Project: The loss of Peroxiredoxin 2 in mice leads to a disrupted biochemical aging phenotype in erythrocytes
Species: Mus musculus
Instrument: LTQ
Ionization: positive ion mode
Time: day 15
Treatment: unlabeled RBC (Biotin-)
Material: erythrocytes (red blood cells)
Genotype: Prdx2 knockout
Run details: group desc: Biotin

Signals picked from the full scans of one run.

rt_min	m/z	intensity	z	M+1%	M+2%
6.44	259.8	4.1e4	-	-	-
6.44	340.6	1.2e4	-	-	-
6.44	335.3	1.1e4	-	-	-
6.45	410.0	2.1e4	-	-	-
6.45	140.2	1.1e4	-	-	-
6.46	136.2	4.8e4	-	-	-
6.46	178.0	4.6e4	-	-	-
6.46	143.1	2.4e4	-	-	-
6.46	131.1	2.3e4	-	-	-
6.46	138.2	2.2e4	-	-	-
6.46	330.1	1.8e4	-	-	-
6.46	142.2	1.1e4	-	-	-
6.47	159.1	2.3e4	-	-	-
6.47	132.2	2.0e4	-	-	-
6.47	253.1	1.4e4	-	-	-
6.47	277.0	9.4e3	-	-	-
6.47	328.0	9.1e3	-	-	-
6.49	115.2	1.9e4	-	-	-
6.51	375.3	1.4e4	-	-	-
6.51	156.2	1.4e4	-	-	-
6.52	113.2	1.2e4	-	-	-
6.53	322.4	9.9e3	-	-	-
6.56	390.5	1.1e4	-	-	-
6.57	147.1	5.4e4	-	-	-
6.58	329.3	1.7e4	-	-	-
6.60	126.2	5.1e4	-	-	-
6.60	123.1	4.1e4	-	-	-
6.63	394.4	1.4e4	-	-	-
6.67	336.2	1.1e4	-	-	-
6.75	394.4	1.6e4	-	-	-
6.89	195.2	3.5e4	-	-	-
6.89	336.8	2.1e4	-	-	-
6.89	329.4	1.2e4	-	-	-
6.91	394.5	1.6e4	-	-	-
6.92	233.3	1.2e4	-	-	-
6.93	295.9	9.7e3	-	-	-
7.03	394.4	1.3e4	-	-	-
7.03	370.8	1.0e4	-	-	-
7.09	337.0	1.2e4	-	-	-
7.37	336.6	9.8e3	-	-	-
